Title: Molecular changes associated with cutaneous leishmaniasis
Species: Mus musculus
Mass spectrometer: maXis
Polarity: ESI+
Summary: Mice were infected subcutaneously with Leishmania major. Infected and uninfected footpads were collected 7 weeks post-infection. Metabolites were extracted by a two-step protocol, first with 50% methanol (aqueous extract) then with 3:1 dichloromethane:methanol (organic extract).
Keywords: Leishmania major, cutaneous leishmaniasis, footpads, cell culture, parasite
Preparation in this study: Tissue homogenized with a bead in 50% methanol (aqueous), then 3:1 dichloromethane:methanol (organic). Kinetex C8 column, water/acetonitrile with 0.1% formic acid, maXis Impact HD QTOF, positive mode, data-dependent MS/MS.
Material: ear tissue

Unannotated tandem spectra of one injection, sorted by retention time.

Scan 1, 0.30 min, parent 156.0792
156.0805[4%]
110.0739[100%]
95.0640[8%]
93.0480[23%]
83.0633[40%]
82.0546[6%]

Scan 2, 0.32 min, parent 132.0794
132.0793[63%]
115.0525[6%]
114.0676[3%]
90.0581[100%]
87.0838[5%]
87.0593[13%]
86.0750[3%]
85.0505[5%]

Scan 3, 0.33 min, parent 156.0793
156.0781[11%]
111.0779[5%]
110.0737[100%]
95.0623[6%]
93.0470[26%]
83.0631[47%]
82.0559[13%]
81.0467[8%]

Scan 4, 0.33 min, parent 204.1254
204.1261[15%]
170.0583[3%]
158.1280[5%]
156.9715[5%]
145.0522[8%]
130.0533[5%]
112.1158[4%]
103.0395[4%]
88.0889[9%]
86.0389[4%]
85.0311[100%]
84.0856[7%]
84.0473[20%]
77.0074[3%]

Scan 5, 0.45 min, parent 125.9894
120.9843[5%]
84.9631[100%]
81.0000[9%]

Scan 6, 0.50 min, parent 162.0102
150.9844[10%]
138.9962[9%]
128.0609[10%]
120.9838[34%]
119.9496[10%]
116.9804[20%]
108.9593[14%]
103.0589[8%]
101.9533[9%]
97.9960[8%]
97.9736[18%]
93.0248[8%]
90.9517[26%]
84.9622[100%]

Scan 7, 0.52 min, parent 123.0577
123.0586[100%]
105.0521[14%]
96.0448[11%]
95.0544[9%]
80.0529[69%]
78.0380[7%]

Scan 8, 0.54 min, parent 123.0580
123.0577[100%]
106.0328[7%]
96.0456[26%]
95.0491[9%]
80.0524[93%]
79.0581[9%]
78.0349[10%]

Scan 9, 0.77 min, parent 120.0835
120.0835[97%]
117.0616[4%]
105.0475[46%]
103.0565[100%]
101.9822[4%]
95.0527[14%]
94.0696[6%]
93.0720[9%]
92.0530[6%]
91.0576[9%]
79.0580[7%]

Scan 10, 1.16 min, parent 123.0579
123.0586[100%]
119.9750[4%]
99.0038[6%]
96.0475[21%]
96.0330[4%]
80.0537[70%]
78.9998[5%]
78.0382[6%]

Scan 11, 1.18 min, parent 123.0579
123.0598[73%]
95.0659[8%]
80.0530[100%]
78.0353[8%]

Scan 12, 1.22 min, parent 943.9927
943.9933[100%]
858.8019[6%]
770.9572[5%]
735.3344[3%]
685.1500[12%]
680.6396[7%]
664.6190[6%]
616.8655[3%]
581.6852[7%]
545.1714[9%]
513.3154[10%]
324.8506[13%]
199.0276[9%]
178.9957[10%]
